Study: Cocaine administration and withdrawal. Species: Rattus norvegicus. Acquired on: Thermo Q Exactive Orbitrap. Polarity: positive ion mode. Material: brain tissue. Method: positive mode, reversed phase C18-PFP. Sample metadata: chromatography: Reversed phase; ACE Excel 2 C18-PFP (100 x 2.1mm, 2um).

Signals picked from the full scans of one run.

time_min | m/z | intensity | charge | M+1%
2.45 | 596.3 | 2.7e5 | - | -
2.46 | 95.6 | 1.1e5 | - | -
2.48 | 435.8 | 1.5e5 | - | -
2.49 | 469.6 | 5.8e5 | - | -
2.49 | 227.2 | 3.9e5 | - | -
2.49 | 703.6 | 2.5e5 | - | -
2.50 | 197.1 | 6.4e5 | - | -
2.50 | 198.1 | 2.4e5 | - | -
2.52 | 416.1 | 9.9e5 | 1 | 28
2.53 | 169.2 | 6.8e6 | - | -
2.53 | 186.0 | 2.1e6 | - | -
2.53 | 170.2 | 1.8e6 | 1 | 13
2.53 | 187.0 | 6.3e5 | 1 | 13
2.53 | 337.8 | 4.4e5 | 1 | 31
2.53 | 359.0 | 3.4e5 | - | -
2.53 | 360.0 | 2.2e5 | 1 | 36
2.53 | 447.3 | 1.8e5 | - | -
2.53 | 358.1 | 1.8e5 | - | -
2.53 | 191.2 | 1.5e5 | - | -
2.53 | 448.2 | 1.3e5 | - | -
2.53 | 364.6 | 1.3e5 | - | -
2.54 | 168.2 | 1.3e6 | - | -
2.54 | 336.8 | 7.4e5 | - | -
2.54 | 335.7 | 2.8e5 | - | -
2.54 | 374.9 | 1.7e5 | 1 | 27
2.54 | 574.0 | 1.5e5 | - | -
2.54 | 574.9 | 1.2e5 | - | -
2.54 | 335.0 | 1.2e5 | - | -
2.55 | 352.8 | 8.1e5 | 1 | 26
2.55 | 351.8 | 3.5e5 | - | -
2.55 | 96.1 | 2.0e5 | - | -
2.55 | 573.8 | 1.7e5 | - | -
2.55 | 573.0 | 1.2e5 | - | -
2.56 | 185.1 | 6.1e6 | - | -
2.56 | 368.8 | 2.3e6 | 1 | 19
2.56 | 201.9 | 1.0e6 | 1 | 10
2.56 | 368.0 | 5.5e5 | - | -
2.56 | 390.9 | 2.3e5 | 1 | 16
2.56 | 201.3 | 2.1e5 | - | -
2.56 | 385.7 | 1.6e5 | 1 | 26
2.56 | 606.0 | 1.6e5 | 1 | 48
2.56 | 207.1 | 1.4e5 | - | -
2.57 | 385.3 | 2.8e5 | - | -
2.60 | 415.7 | 3.6e5 | 1 | 19
2.61 | 357.0 | 2.2e5 | 1 | 22
2.61 | 567.0 | 1.7e5 | 1 | 22
2.61 | 194.1 | 1.2e5 | - | -
2.62 | 401.7 | 7.6e5 | 1 | 18
2.62 | 400.0 | 1.4e5 | - | -
2.62 | 235.2 | 5.9e5 | 1 | 16
2.62 | 569.1 | 2.6e5 | 1 | 22
2.62 | 190.1 | 1.6e5 | - | -
2.63 | 344.2 | 4.0e5 | 1 | 19
2.63 | 724.9 | 1.1e5 | 1 | 13
2.65 | 627.9 | 1.6e5 | - | -
2.66 | 195.9 | 1.7e5 | - | -
2.67 | 563.9 | 2.9e5 | - | -
2.67 | 302.2 | 1.7e5 | 1 | 20
2.68 | 449.8 | 1.6e5 | 1 | 37
2.69 | 200.1 | 3.9e7 | 1 | 11
2.69 | 202.1 | 1.2e7 | 1 | 10
2.69 | 362.0 | 2.9e6 | 1 | 18
2.69 | 364.1 | 9.4e5 | 1 | 18
2.69 | 400.7 | 7.2e5 | 1 | 21
2.69 | 398.1 | 3.7e5 | - | -
2.69 | 347.9 | 1.1e5 | - | -
2.70 | 398.7 | 8.6e5 | 1 | 28
2.70 | 259.8 | 1.2e5 | - | -
2.70 | 931.5 | 1.1e5 | 1 | 54
2.71 | 699.0 | 3.0e5 | - | -
2.72 | 559.4 | 2.0e5 | 1 | 7
2.72 | 874.9 | 5.5e5 | 1 | 27
2.73 | 656.6 | 2.0e6 | - | -
2.73 | 525.5 | 9.8e5 | - | -
2.73 | 669.9 | 1.4e5 | - | -
2.74 | 502.9 | 2.2e5 | - | -
2.74 | 670.3 | 1.3e5 | 1 | 18
2.75 | 245.1 | 1.8e5 | 1 | 22
2.75 | 495.6 | 1.1e5 | - | -
2.76 | 539.1 | 5.4e5 | 1 | 24
2.77 | 986.4 | 1.4e5 | - | -
2.77 | 178.1 | 1.1e5 | - | -
2.78 | 740.0 | 7.6e5 | 1 | 12
2.78 | 592.2 | 5.5e5 | 1 | 6
2.78 | 95.5 | 1.2e5 | - | -
2.79 | 970.0 | 1.8e5 | - | -
2.79 | 388.2 | 4.8e5 | 1 | 19
2.79 | 492.1 | 1.4e5 | - | -
2.79 | 727.4 | 1.1e5 | 1 | 16
2.80 | 96.0 | 4.2e5 | - | -
2.80 | 970.4 | 3.1e5 | 1 | 12
2.80 | 808.6 | 1.5e5 | - | -
2.80 | 149.1 | 1.2e5 | - | -
2.81 | 166.1 | 2.7e5 | - | -
2.81 | 673.0 | 1.3e5 | - | -
2.81 | 510.0 | 4.3e5 | 1 | 7
2.81 | 679.3 | 1.6e5 | - | -
2.84 | 377.2 | 4.1e6 | 1 | 21
2.86 | 789.6 | 2.6e5 | 1 | 26
2.86 | 236.0 | 2.1e5 | 1 | 16
